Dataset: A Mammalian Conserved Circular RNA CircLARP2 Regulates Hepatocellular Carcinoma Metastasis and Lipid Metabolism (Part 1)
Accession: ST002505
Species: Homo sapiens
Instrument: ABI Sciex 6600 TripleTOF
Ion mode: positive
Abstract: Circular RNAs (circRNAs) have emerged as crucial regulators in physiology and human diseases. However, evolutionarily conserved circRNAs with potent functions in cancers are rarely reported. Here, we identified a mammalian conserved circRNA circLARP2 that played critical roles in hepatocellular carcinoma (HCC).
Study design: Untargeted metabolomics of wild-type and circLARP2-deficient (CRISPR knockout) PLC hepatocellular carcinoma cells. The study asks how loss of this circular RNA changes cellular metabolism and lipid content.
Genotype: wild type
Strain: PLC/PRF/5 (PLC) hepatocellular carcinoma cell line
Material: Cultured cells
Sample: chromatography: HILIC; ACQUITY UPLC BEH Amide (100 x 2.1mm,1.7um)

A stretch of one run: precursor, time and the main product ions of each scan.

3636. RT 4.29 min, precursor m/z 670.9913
mz=208.0140 height=100.00
mz=305.9841 height=47.39
mz=377.0662 height=42.63
mz=475.0490 height=11.02
mz=403.9651 height=7.67
mz=234.9198 height=4.13

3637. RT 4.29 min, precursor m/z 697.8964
mz=403.9707 height=100.00
mz=305.9940 height=86.47
mz=208.0160 height=37.21
mz=234.9198 height=17.52
mz=332.8943 height=16.46
mz=136.9393 height=3.02

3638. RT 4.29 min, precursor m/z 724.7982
mz=332.8969 height=100.00
mz=234.9155 height=39.01
mz=430.8684 height=16.02
mz=136.9377 height=4.83
mz=528.8369 height=4.46

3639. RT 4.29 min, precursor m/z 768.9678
mz=475.0337 height=100.00
mz=403.9735 height=71.14
mz=377.0689 height=54.64
mz=305.9866 height=48.95
mz=208.0140 height=34.42
mz=573.0357 height=13.98
mz=332.8866 height=6.71
mz=501.9617 height=5.17
mz=501.9428 height=4.80
mz=234.9262 height=3.90
mz=671.0064 height=3.11

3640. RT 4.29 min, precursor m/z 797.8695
mz=405.9672 height=100.00
mz=403.9622 height=80.37
mz=503.9408 height=40.53
mz=305.9915 height=38.65
mz=601.9230 height=34.50
mz=501.9492 height=26.90
mz=334.8843 height=21.46
mz=332.8943 height=20.39
mz=208.0099 height=17.55
mz=599.9250 height=15.36
mz=234.9155 height=13.44
mz=307.9981 height=13.12
mz=430.8742 height=7.45
mz=601.9575 height=7.31
mz=210.0131 height=5.96
mz=404.9711 height=5.96
mz=432.8746 height=5.96
mz=443.9018 height=5.96

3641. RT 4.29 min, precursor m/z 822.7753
mz=332.8943 height=100.00
mz=528.8433 height=47.85
mz=430.8684 height=35.35
mz=234.9198 height=17.52
mz=626.8046 height=3.05

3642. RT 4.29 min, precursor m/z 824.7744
mz=332.8892 height=100.00
mz=334.8972 height=68.26
mz=530.8455 height=54.05
mz=432.8746 height=28.91
mz=528.8401 height=27.39
mz=430.8713 height=23.67
mz=234.9133 height=23.05
mz=236.9076 height=8.93
mz=628.8362 height=5.80
mz=568.7649 height=4.68
mz=136.9409 height=3.99
mz=333.8976 height=3.41
mz=372.8377 height=3.41
mz=470.8287 height=3.39

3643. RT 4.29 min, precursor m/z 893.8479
mz=599.9216 height=100.00
mz=403.9651 height=94.38
mz=501.9428 height=54.39
mz=332.8892 height=38.13
mz=528.8433 height=18.75
mz=697.9199 height=15.81
mz=305.9915 height=12.46
mz=430.8801 height=9.86
mz=208.0099 height=9.01
mz=234.9133 height=3.92

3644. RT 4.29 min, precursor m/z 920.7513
mz=528.8433 height=100.00
mz=332.8892 height=39.23
mz=626.8257 height=38.21
mz=430.8625 height=24.54
mz=234.9198 height=7.12

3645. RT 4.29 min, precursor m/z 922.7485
mz=530.8423 height=100.00
mz=528.8466 height=68.36
mz=332.8994 height=55.47
mz=628.8326 height=48.19
mz=334.8972 height=35.23
mz=432.8717 height=30.76
mz=626.8187 height=25.71
mz=430.8596 height=23.68
mz=234.9241 height=10.73
mz=236.9163 height=6.70
mz=529.8521 height=4.73
mz=568.7816 height=3.79

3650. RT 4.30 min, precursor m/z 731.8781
mz=437.9504 height=100.00
mz=241.9981 height=91.36
mz=339.9747 height=62.11
mz=234.9220 height=21.09
mz=332.9021 height=16.63
mz=535.9443 height=7.05
mz=535.9150 height=4.63
mz=136.9344 height=3.50
mz=236.9120 height=3.50

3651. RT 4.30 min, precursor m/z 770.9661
mz=477.0390 height=100.00
mz=405.9673 height=70.80
mz=475.0339 height=67.04
mz=476.9593 height=63.43
mz=377.0663 height=59.38
mz=281.0060 height=49.00
mz=305.9892 height=47.44
mz=403.9822 height=46.31
mz=379.0664 height=44.82
mz=208.0121 height=41.28
mz=307.9909 height=31.84
mz=210.0132 height=23.47
mz=378.9925 height=22.77
mz=575.0223 height=21.28
mz=334.8870 height=14.89
mz=236.9207 height=11.91
mz=573.0057 height=11.91
mz=575.0021 height=11.85

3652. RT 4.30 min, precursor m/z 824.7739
mz=332.8970 height=100.00
mz=334.8896 height=76.81
mz=530.8393 height=47.73
mz=432.8748 height=27.51
mz=234.9177 height=23.86
mz=430.8686 height=23.62
mz=528.8403 height=21.30
mz=236.9164 height=7.93
mz=432.9070 height=6.30
mz=470.8228 height=4.18
mz=136.9443 height=3.31
mz=333.8977 height=3.31
mz=628.8223 height=3.30

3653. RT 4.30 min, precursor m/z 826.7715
mz=334.8922 height=100.00
mz=332.8919 height=55.66
mz=432.8777 height=52.59
mz=532.8388 height=49.24
mz=530.8458 height=42.97
mz=336.8855 height=30.62
mz=236.9142 height=23.13
mz=434.8740 height=18.47
mz=430.8773 height=16.32
mz=472.8099 height=12.55
mz=234.9113 height=12.49
mz=528.8339 height=10.04
mz=528.8791 height=10.04
mz=136.9427 height=7.53
mz=472.7824 height=7.53
mz=568.7751 height=7.53
mz=630.8325 height=7.53
mz=178.8745 height=5.02

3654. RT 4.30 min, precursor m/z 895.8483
mz=601.9233 height=100.00
mz=403.9596 height=62.70
mz=599.9322 height=53.56
mz=405.9702 height=48.49
mz=503.9411 height=47.22
mz=599.9598 height=28.93
mz=501.9399 height=25.93
mz=332.8893 height=23.85
mz=334.8973 height=20.75
mz=699.9152 height=18.31
mz=430.8773 height=15.62
mz=699.8780 height=14.73
mz=530.8716 height=13.06
mz=530.8458 height=12.46
mz=305.9793 height=10.02
mz=528.8339 height=10.02
mz=528.8597 height=10.02
mz=697.8905 height=10.02

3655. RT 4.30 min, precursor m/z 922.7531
mz=530.8458 height=100.00
mz=528.8533 height=68.99
mz=332.8919 height=41.16
mz=628.8294 height=39.67
mz=334.8947 height=31.81
mz=626.8189 height=22.72
mz=430.8715 height=18.05
mz=432.8602 height=16.47
mz=234.9113 height=9.80
mz=236.9077 height=3.86
mz=529.8620 height=3.86

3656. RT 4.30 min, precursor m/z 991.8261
mz=697.8942 height=100.00
mz=599.9219 height=75.59
mz=403.9652 height=27.22
mz=528.8274 height=18.15
mz=501.9431 height=17.27
mz=332.9021 height=10.53
mz=626.8189 height=9.81
mz=430.8715 height=5.50
mz=795.8902 height=5.50
mz=208.0080 height=4.12
mz=626.7838 height=4.09

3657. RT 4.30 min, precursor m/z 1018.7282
mz=626.8259 height=100.00
mz=528.8468 height=94.43
mz=332.8970 height=26.68
mz=430.8657 height=13.85
mz=724.8029 height=8.89
mz=822.7778 height=6.41

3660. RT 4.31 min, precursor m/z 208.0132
mz=121.0833 height=100.00

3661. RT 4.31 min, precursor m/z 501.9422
mz=208.0121 height=100.00
mz=136.9394 height=10.49
mz=305.9916 height=3.63

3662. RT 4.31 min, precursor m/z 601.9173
mz=208.0121 height=100.00
mz=210.0132 height=36.65
mz=305.9916 height=31.91
mz=307.9859 height=29.32
mz=234.9156 height=11.36
mz=236.9099 height=10.81
mz=136.9377 height=9.31
mz=138.9397 height=5.67
mz=405.9815 height=4.67

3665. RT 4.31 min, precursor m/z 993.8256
mz=699.8928 height=100.00
mz=601.9267 height=90.38
mz=599.9254 height=68.21
mz=403.9709 height=40.77
mz=528.8371 height=35.30
mz=697.8942 height=32.45
mz=628.7942 height=24.10
mz=501.9525 height=22.89
mz=530.8522 height=21.13
mz=503.9537 height=20.67
mz=528.8500 height=19.37
mz=305.9818 height=15.56
mz=332.8842 height=15.56
mz=405.9588 height=15.48
mz=208.0121 height=11.68
mz=306.0039 height=11.68
mz=628.8470 height=11.68
mz=697.8497 height=11.58

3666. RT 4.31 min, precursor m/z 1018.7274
mz=626.8189 height=100.00
mz=528.8436 height=83.45
mz=332.8970 height=21.29
mz=430.8657 height=14.81
mz=724.8066 height=8.83

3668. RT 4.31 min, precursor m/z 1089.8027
mz=697.8868 height=100.00
mz=599.9081 height=74.66
mz=626.8189 height=45.46
mz=528.8371 height=29.25
mz=893.8488 height=17.46
mz=795.8704 height=17.05
mz=403.9680 height=14.54
mz=501.9588 height=14.54
mz=626.8506 height=14.26
mz=795.9061 height=13.90
mz=626.7978 height=13.39
mz=501.9179 height=11.96
mz=528.8791 height=11.91
mz=893.8823 height=9.56
mz=332.8842 height=7.21
mz=332.9073 height=7.21
mz=795.9457 height=7.15
mz=430.8569 height=4.81

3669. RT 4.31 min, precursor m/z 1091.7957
mz=699.9040 height=100.00
mz=697.8793 height=72.36
mz=530.8425 height=46.26
mz=599.9219 height=44.68
mz=601.9061 height=42.33
mz=628.8435 height=23.94
mz=403.9680 height=22.34
mz=528.8661 height=22.34
mz=895.8118 height=22.23
mz=501.9619 height=17.87
mz=626.8119 height=17.87
mz=795.8743 height=17.87
mz=797.8419 height=17.76
mz=332.8893 height=13.40
mz=403.9398 height=13.40
mz=405.9560 height=13.40
mz=501.9431 height=13.40
mz=503.9631 height=13.40

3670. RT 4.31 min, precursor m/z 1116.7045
mz=626.8154 height=100.00
mz=528.8403 height=35.60
mz=822.7858 height=25.27
mz=724.8218 height=19.51
mz=920.7513 height=13.76
mz=332.8919 height=8.37
mz=430.8831 height=5.58
mz=822.8463 height=4.26
mz=822.7052 height=3.81
mz=1018.7194 height=3.12
mz=430.8394 height=3.11

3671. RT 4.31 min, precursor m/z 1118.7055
mz=628.8223 height=100.00
mz=626.8224 height=88.18
mz=528.8403 height=48.83
mz=726.8093 height=40.38
mz=530.8684 height=31.01
mz=824.7701 height=27.12
mz=922.7351 height=23.11
mz=334.8973 height=17.43
mz=430.8686 height=16.93
mz=724.7991 height=16.86
mz=332.8944 height=12.67
mz=724.7839 height=9.86
mz=432.8748 height=9.77
mz=724.8256 height=9.44
mz=627.8466 height=8.70
mz=822.7576 height=8.65
mz=627.8149 height=5.22
mz=920.7086 height=5.22

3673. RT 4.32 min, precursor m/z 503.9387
mz=208.0224 height=100.00
mz=210.0174 height=70.36
mz=136.9444 height=10.91
mz=138.9381 height=6.95
mz=176.8768 height=6.21
mz=236.9165 height=4.97
mz=307.9886 height=4.97
mz=305.9796 height=3.73
mz=307.9788 height=3.73
mz=308.0133 height=3.73

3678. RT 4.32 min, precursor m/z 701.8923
mz=405.9619 height=100.00
mz=307.9861 height=86.47
mz=407.9747 height=66.99
mz=305.9894 height=51.95
mz=309.9845 height=45.92
mz=210.0092 height=44.46
mz=236.9079 height=42.24
mz=208.0082 height=38.23
mz=334.8795 height=37.43
mz=403.9514 height=32.98
mz=336.8883 height=16.22
mz=234.9200 height=12.17
mz=238.9084 height=11.36
mz=332.8896 height=11.36
mz=138.9348 height=9.09
mz=176.8712 height=6.81
mz=212.0178 height=6.81
mz=238.9258 height=6.81

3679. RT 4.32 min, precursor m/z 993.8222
mz=601.9237 height=100.00
mz=599.9292 height=94.24
mz=699.9008 height=71.63
mz=697.9133 height=57.91
mz=403.9768 height=41.82
mz=501.9403 height=38.31
mz=697.8835 height=38.04
mz=405.9619 height=25.44
mz=503.9351 height=21.57
mz=528.8633 height=19.87
mz=332.8972 height=15.89
mz=432.8810 height=15.89
mz=503.9193 height=15.89
mz=628.8087 height=15.89
mz=737.8415 height=15.89
mz=530.8332 height=15.80
mz=305.9919 height=11.92
mz=334.8898 height=11.92

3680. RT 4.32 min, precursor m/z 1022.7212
mz=628.8263 height=100.00
mz=530.8300 height=86.23
mz=630.8259 height=54.64
mz=532.8326 height=45.68
mz=528.8407 height=28.71
mz=334.8872 height=27.93
mz=626.8405 height=23.28
mz=332.9101 height=20.09
mz=432.8488 height=13.85
mz=432.8839 height=13.85
mz=430.8630 height=11.14
mz=728.7773 height=11.14
mz=728.8229 height=11.14
mz=826.7979 height=11.14
mz=234.9136 height=8.36
mz=434.8625 height=8.36
mz=629.8451 height=8.36
mz=726.7681 height=8.36

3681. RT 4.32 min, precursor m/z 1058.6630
mz=764.7405 height=100.00
mz=666.7441 height=71.78
mz=666.7768 height=62.16
mz=862.7374 height=50.98
mz=568.7990 height=25.54
mz=568.7655 height=15.33
mz=960.6729 height=15.33
mz=960.6990 height=15.33
mz=764.6823 height=15.09
mz=332.8896 height=10.22
mz=470.8049 height=10.22
mz=568.7756 height=10.22
mz=960.7600 height=10.22
mz=334.8847 height=5.11
mz=372.8218 height=5.11
mz=430.8514 height=5.11
mz=470.8171 height=5.11
mz=530.8170 height=5.11

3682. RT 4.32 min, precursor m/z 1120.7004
mz=628.8263 height=100.00
mz=630.8153 height=53.71
mz=530.8429 height=37.72
mz=626.8299 height=30.42
mz=826.7817 height=18.65
mz=924.7388 height=16.81
mz=532.8262 height=16.74
mz=824.8071 height=16.74
mz=532.8586 height=13.45
mz=726.8022 height=13.45
mz=726.8136 height=13.45
mz=728.7849 height=13.45
mz=824.7627 height=13.37
mz=332.8896 height=10.09
mz=528.8472 height=10.09
mz=922.7186 height=10.09
mz=924.8114 height=10.09
mz=630.8682 height=9.93

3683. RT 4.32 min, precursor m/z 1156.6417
mz=960.6903 height=100.00
mz=862.7291 height=97.17
mz=764.7639 height=75.73
mz=960.7164 height=53.66
mz=666.7550 height=22.77
mz=1058.6354 height=17.08
mz=1058.6674 height=17.08
mz=332.8947 height=11.38
mz=626.8053 height=11.38
mz=998.6503 height=11.38
mz=1058.7177 height=11.38
mz=960.7818 height=11.25
mz=372.8272 height=5.69
mz=528.8310 height=5.69
mz=528.8536 height=5.69
mz=532.8424 height=5.69
mz=568.8359 height=5.69
mz=626.8193 height=5.69

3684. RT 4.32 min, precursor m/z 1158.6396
mz=962.7036 height=100.00
mz=864.7073 height=95.61
mz=864.6660 height=63.67
mz=766.7393 height=57.62
mz=862.7291 height=41.09
mz=666.7659 height=30.83
mz=764.7250 height=30.83
mz=1060.6709 height=30.83
mz=862.6920 height=30.64
mz=668.7631 height=23.12
mz=764.7678 height=23.12
mz=862.7581 height=23.12
mz=960.6555 height=23.12
mz=960.7078 height=23.12
mz=626.8405 height=15.42
mz=668.7377 height=15.42
mz=668.8212 height=15.42
mz=764.6900 height=15.42

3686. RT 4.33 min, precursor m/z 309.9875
mz=40.9680 height=100.00
mz=40.9608 height=50.00
mz=112.8923 height=50.00

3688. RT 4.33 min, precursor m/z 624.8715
mz=208.0122 height=100.00
mz=217.9018 height=50.00
mz=330.8927 height=50.00

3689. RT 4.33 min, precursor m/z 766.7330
mz=374.8297 height=100.00
mz=472.8041 height=90.33
mz=372.8300 height=85.40
mz=176.8730 height=51.07
mz=470.7927 height=39.16
mz=570.7747 height=23.83
mz=570.7915 height=23.83
mz=470.8140 height=23.69
mz=178.8708 height=17.87
mz=332.8947 height=17.87
mz=470.8384 height=17.87
mz=136.9345 height=5.96
mz=234.9136 height=5.96
mz=234.9330 height=5.96
mz=334.8744 height=5.96
mz=373.8373 height=5.96
mz=374.8705 height=5.96
mz=374.9412 height=5.96

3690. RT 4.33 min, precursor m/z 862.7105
mz=470.8171 height=100.00
mz=568.7722 height=82.62
mz=372.8246 height=71.04
mz=666.7587 height=68.55
mz=176.8786 height=20.75
mz=176.8674 height=8.30
mz=234.9157 height=8.30
mz=528.8601 height=8.30
mz=666.8204 height=8.30
mz=334.8821 height=4.15
mz=528.8342 height=4.15
mz=530.8332 height=4.15
mz=566.8067 height=4.15
mz=666.8348 height=4.15
mz=764.7561 height=4.15
mz=470.7622 height=4.05
mz=470.8537 height=4.05

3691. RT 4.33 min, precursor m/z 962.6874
mz=668.7704 height=100.00
mz=666.7405 height=54.64
mz=766.7393 height=49.39
mz=570.7814 height=42.77
mz=568.7889 height=37.87
mz=568.8024 height=27.32
mz=470.7988 height=18.29
mz=176.8786 height=13.71
mz=372.8083 height=13.71
mz=374.8242 height=13.71
mz=472.7797 height=13.71
mz=472.8011 height=13.71
mz=764.7366 height=13.71
mz=570.8217 height=13.60
mz=667.7496 height=9.14
mz=764.7717 height=9.14
mz=864.6784 height=9.14
mz=136.9362 height=4.57

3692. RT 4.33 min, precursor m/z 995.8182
mz=603.9215 height=100.00
mz=601.9237 height=75.15
mz=699.8896 height=69.73
mz=503.9509 height=65.77
mz=701.9097 height=64.06
mz=602.7756 height=51.71
mz=603.7696 height=41.38
mz=699.8599 height=41.14
mz=701.9358 height=41.14
mz=403.9598 height=31.03
mz=405.9535 height=31.03
mz=503.9698 height=31.03
mz=530.8267 height=31.03
mz=599.9120 height=31.03
mz=700.9048 height=31.03
mz=699.9342 height=30.79
mz=306.0042 height=20.69
mz=332.8896 height=20.69

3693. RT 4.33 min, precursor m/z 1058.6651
mz=764.7484 height=100.00
mz=666.7333 height=59.52
mz=862.6879 height=52.54
mz=862.7291 height=48.88
mz=568.7889 height=25.46
mz=470.7896 height=8.59
mz=800.7267 height=8.59
mz=960.6599 height=8.59
mz=960.6947 height=8.59
mz=960.7296 height=8.59
mz=862.6384 height=8.48
mz=334.9026 height=4.29
mz=470.7805 height=4.29
mz=528.8407 height=4.29
mz=530.8138 height=4.29
mz=568.8124 height=4.29
mz=666.6498 height=4.29
mz=666.8276 height=4.29

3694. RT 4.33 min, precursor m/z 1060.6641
mz=766.7548 height=100.00
mz=864.6949 height=87.21
mz=668.7449 height=53.81
mz=764.7289 height=49.90
mz=666.7841 height=38.77
mz=570.7714 height=31.18
mz=668.8104 height=30.98
mz=764.7678 height=30.98
mz=332.8896 height=23.38
mz=862.7085 height=23.38
mz=962.6818 height=23.38
mz=430.8660 height=15.59
mz=470.8201 height=15.59
mz=568.7621 height=15.59
mz=568.7856 height=15.59
mz=568.8225 height=15.59
mz=666.8022 height=15.59
mz=862.6920 height=15.59

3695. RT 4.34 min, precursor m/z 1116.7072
mz=626.8229 height=100.00
mz=528.8439 height=33.01
mz=822.7743 height=20.69
mz=724.7882 height=18.13
mz=920.7391 height=14.15
mz=430.8601 height=8.53
mz=332.8947 height=6.29
mz=920.6965 height=5.71
mz=1018.7156 height=5.11
mz=920.7946 height=5.06
mz=624.8647 height=3.06

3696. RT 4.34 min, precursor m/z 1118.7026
mz=628.8298 height=100.00
mz=626.8123 height=70.07
mz=530.8494 height=36.87
mz=824.7949 height=28.20
mz=528.8181 height=27.81
mz=528.8439 height=26.66
mz=922.7699 height=22.84
mz=528.8698 height=22.63
mz=726.8325 height=20.10
mz=922.7357 height=17.70
mz=332.8921 height=11.28
mz=334.8898 height=11.15
mz=822.7823 height=10.99
mz=724.8033 height=10.41
mz=430.8630 height=8.70
mz=920.7349 height=8.70
mz=920.7817 height=8.70
mz=432.8663 height=6.96

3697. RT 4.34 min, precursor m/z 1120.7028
mz=628.8263 height=100.00
mz=530.8494 height=59.33
mz=630.8188 height=49.05
mz=824.7828 height=30.10
mz=626.8440 height=28.22
mz=924.7302 height=20.94
mz=528.8245 height=20.84
mz=528.8472 height=20.84
mz=726.8174 height=20.84
mz=824.7546 height=20.84
mz=826.7656 height=20.84
mz=528.8665 height=16.75
mz=532.8489 height=16.75
mz=532.8716 height=16.75
mz=728.8115 height=16.75
mz=924.7858 height=16.75
mz=726.7985 height=16.65
mz=826.8302 height=16.65

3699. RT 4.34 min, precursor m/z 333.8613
mz=136.9443 height=100.00
mz=137.9459 height=49.76

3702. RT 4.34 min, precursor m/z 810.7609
mz=234.9155 height=100.00
mz=332.8969 height=100.00
mz=530.8392 height=75.00
mz=530.8715 height=75.00
mz=334.8895 height=50.00
mz=403.9651 height=50.00
mz=516.8170 height=50.00
mz=528.8370 height=50.00
mz=599.9183 height=50.00
mz=176.8691 height=25.00
mz=209.9989 height=25.00
mz=234.9284 height=25.00
mz=241.9915 height=25.00
mz=305.9744 height=25.00
mz=307.9760 height=25.00
mz=320.8751 height=25.00
mz=333.8976 height=25.00
mz=336.8802 height=25.00

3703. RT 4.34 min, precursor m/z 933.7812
mz=639.8431 height=100.00
mz=737.8141 height=92.82
mz=737.8447 height=63.28
mz=541.8616 height=47.73
mz=568.7784 height=47.73
mz=639.8893 height=47.73
mz=737.7836 height=47.73
mz=176.8729 height=31.81
mz=443.9108 height=31.81
mz=470.7892 height=31.81
mz=568.8085 height=31.81
mz=835.8240 height=31.81
mz=372.8160 height=15.91
mz=372.8323 height=15.91
mz=441.9412 height=15.91
mz=537.9239 height=15.91
mz=637.8719 height=15.91
mz=666.7798 height=15.91

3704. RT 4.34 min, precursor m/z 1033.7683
mz=837.7915 height=100.00
mz=739.8003 height=81.10
mz=739.8232 height=62.74
mz=737.8370 height=37.84
mz=837.8281 height=37.84
mz=837.8484 height=37.84
mz=541.8682 height=25.22
mz=543.8654 height=25.22
mz=641.8388 height=25.22
mz=668.7734 height=25.22
mz=739.8729 height=25.22
mz=835.8240 height=25.22
mz=835.8484 height=25.22
mz=935.8172 height=25.22
mz=332.8790 height=12.61
mz=334.8638 height=12.61
mz=430.8597 height=12.61
mz=528.8660 height=12.61

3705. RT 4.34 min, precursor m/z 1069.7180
mz=430.8626 height=100.00
mz=528.8402 height=100.00
mz=626.8364 height=100.00
mz=628.8363 height=100.00
mz=332.8969 height=66.65
mz=334.9023 height=66.65
mz=530.8392 height=66.65
mz=628.7940 height=66.65
mz=628.8751 height=66.65
mz=773.8249 height=66.65
mz=430.8772 height=33.33
mz=432.8601 height=33.33
mz=528.8628 height=33.33
mz=579.8374 height=33.33
mz=626.7977 height=33.33
mz=627.8043 height=33.33
mz=628.8151 height=33.33
mz=677.8197 height=33.33

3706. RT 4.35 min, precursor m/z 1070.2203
mz=528.8305 height=100.00
mz=332.8841 height=66.65
mz=332.9072 height=66.65
mz=334.8946 height=66.65
mz=530.8586 height=66.65
mz=626.8011 height=66.65
mz=628.8222 height=66.65
mz=630.8289 height=66.65
mz=528.8693 height=33.33
mz=529.8295 height=33.33
mz=580.7209 height=33.33
mz=626.8751 height=33.33
mz=628.7905 height=33.33
mz=628.8610 height=33.33
mz=629.8057 height=33.33
mz=677.8490 height=33.33
mz=724.7989 height=33.33
mz=726.8281 height=33.33

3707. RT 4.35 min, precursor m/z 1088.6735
mz=332.8995 height=100.00
mz=334.9023 height=50.00
mz=528.8499 height=50.00
mz=528.8725 height=50.00
mz=529.8457 height=50.00
mz=332.8687 height=25.00
mz=530.8521 height=25.00
mz=626.8152 height=25.00
mz=628.7975 height=25.00
mz=794.7170 height=25.00
mz=930.7473 height=25.00
mz=960.6502 height=25.00
mz=1058.6937 height=25.00
mz=1060.6699 height=25.00
mz=1088.6592 height=25.00

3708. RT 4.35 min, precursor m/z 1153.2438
mz=528.8370 height=100.00
mz=599.9286 height=100.00
mz=626.8364 height=100.00
mz=332.8816 height=66.65
mz=332.8995 height=66.65
mz=626.8011 height=66.65
mz=699.9150 height=66.65
mz=234.9069 height=33.33
mz=334.8895 height=33.33
mz=430.8743 height=33.33
mz=628.8398 height=33.33
mz=697.8569 height=33.33
mz=697.8866 height=33.33
mz=699.8741 height=33.33
mz=700.7219 height=33.33
mz=701.7974 height=33.33
mz=799.7003 height=33.33
mz=893.8191 height=33.33

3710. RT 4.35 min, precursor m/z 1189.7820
mz=699.8889 height=100.00
mz=895.8915 height=64.21
mz=797.8615 height=61.57
mz=993.8105 height=61.57
mz=697.9014 height=61.28
mz=628.8151 height=49.27
mz=893.8821 height=49.27
mz=601.9197 height=36.94
mz=626.8047 height=36.94
mz=626.8328 height=36.94
mz=797.8813 height=36.94
mz=993.7618 height=36.94
mz=697.9312 height=36.65
mz=699.8629 height=36.65
mz=332.8893 height=24.63
mz=403.9764 height=24.63
mz=528.8337 height=24.63
mz=528.8531 height=24.63

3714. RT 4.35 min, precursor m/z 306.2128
mz=208.0141 height=100.00
mz=118.0898 height=87.35
mz=189.1362 height=37.08
mz=130.0830 height=17.35
mz=60.0547 height=13.87
mz=70.0611 height=10.41
mz=130.0943 height=10.41
mz=109.9170 height=6.93
mz=58.0644 height=3.47
mz=112.0829 height=3.47
mz=136.9344 height=3.47
mz=156.0321 height=3.47
mz=157.1082 height=3.47
mz=172.0988 height=3.47

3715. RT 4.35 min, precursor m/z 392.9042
mz=136.9410 height=100.00
mz=196.9672 height=25.00
mz=208.0019 height=25.00

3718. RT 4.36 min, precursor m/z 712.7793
mz=234.9112 height=100.00
mz=332.8841 height=100.00
mz=136.9393 height=75.00
mz=334.8998 height=75.00
mz=176.8729 height=50.00
mz=236.9185 height=50.00
mz=305.9768 height=50.00
mz=504.7993 height=50.00
mz=208.0059 height=25.00
mz=208.0222 height=25.00
mz=210.8754 height=25.00
mz=236.9055 height=25.00
mz=306.0014 height=25.00
mz=308.8422 height=25.00
mz=318.8771 height=25.00
mz=318.8972 height=25.00
mz=318.9072 height=25.00
mz=318.9398 height=25.00

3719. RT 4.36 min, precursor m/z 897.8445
mz=603.9071 height=100.00
mz=405.9531 height=89.70
mz=601.9059 height=88.43
mz=403.9595 height=80.37
mz=601.8921 height=71.73
mz=641.8459 height=67.19
mz=334.8843 height=54.00
mz=503.9599 height=54.00
mz=603.9589 height=53.71
mz=305.9965 height=40.50
mz=332.8893 height=40.50
mz=336.8932 height=40.50
mz=503.9189 height=40.50
mz=505.9366 height=40.50
mz=543.8851 height=40.50
mz=599.9493 height=40.50
mz=641.8245 height=40.50
mz=701.9016 height=40.50

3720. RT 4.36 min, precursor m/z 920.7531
mz=528.8467 height=100.00
mz=332.8944 height=40.26
mz=626.8152 height=32.79
mz=430.8714 height=28.22
mz=234.9134 height=6.79
